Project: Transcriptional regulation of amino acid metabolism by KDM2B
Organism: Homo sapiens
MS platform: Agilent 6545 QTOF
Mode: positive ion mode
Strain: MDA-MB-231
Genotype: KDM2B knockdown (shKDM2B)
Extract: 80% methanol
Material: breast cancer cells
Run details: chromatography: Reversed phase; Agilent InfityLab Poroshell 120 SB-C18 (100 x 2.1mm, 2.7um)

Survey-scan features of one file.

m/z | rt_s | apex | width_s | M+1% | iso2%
94.0654 | 1021 | 1.8e5 | 4 | - | -
217.1063 | 1021 | 1.6e5 | 5 | - | -
363.1708 | 1022 | 1.1e6 | 4 | - | -
318.2991 | 1022 | 9.6e5 | 16 | 21 | -
542.4244 | 1022 | 6.2e5 | 5 | - | -
490.4440 | 1022 | 3.8e5 | 16 | - | -
194.1169 | 1022 | 2.8e5 | 9 | - | -
422.2894 | 1022 | 2.7e5 | 3 | - | -
466.4428 | 1022 | 2.6e5 | 10 | - | -
611.4170 | 1022 | 2.0e5 | 18 | - | -
592.3195 | 1022 | 1.9e5 | 5 | - | -
133.0792 | 1023 | 1.1e6 | 26 | - | -
180.1126 | 1023 | 2.4e5 | 12 | - | -
300.2891 | 1023 | 2.2e5 | 4 | - | -
349.2585 | 1023 | 1.6e5 | 10 | - | -
586.4522 | 1023 | 5.5e5 | 3 | - | -
354.3168 | 1023 | 3.9e5 | 12 | - | -
317.3035 | 1023 | 3.5e5 | 7 | - | -
706.7135 | 1023 | 2.5e5 | 7 | - | -
624.4665 | 1023 | 2.4e5 | 6 | - | -
492.4047 | 1024 | 7.8e5 | 43 | - | -
630.4778 | 1024 | 4.7e5 | 4 | - | -
502.3723 | 1024 | 3.8e5 | 3 | - | -
277.1793 | 1024 | 2.0e5 | 9 | - | -
560.3485 | 1024 | 1.6e5 | 3 | - | -
448.4339 | 1025 | 5.0e5 | 5 | - | -
418.3781 | 1025 | 3.2e5 | 16 | - | -
131.9611 | 1025 | 2.0e5 | 15 | - | -
175.0895 | 1026 | 1.4e6 | 5 | - | -
381.3828 | 1026 | 5.3e5 | 8 | - | -
569.4390 | 1026 | 3.0e5 | 15 | - | -
674.5036 | 1026 | 2.4e5 | 3 | - | -
871.8133 | 1026 | 2.0e5 | 12 | - | -
824.8127 | 1026 | 1.7e5 | 5 | - | -
500.4850 | 1026 | 5.9e5 | 50 | - | -
337.2217 | 1026 | 2.3e5 | 8 | - | -
311.1697 | 1026 | 2.1e5 | 5 | - | -
416.3913 | 1027 | 1.1e6 | 37 | - | -
493.3724 | 1027 | 3.6e5 | 22 | - | -
328.3201 | 1027 | 3.5e5 | 9 | - | -
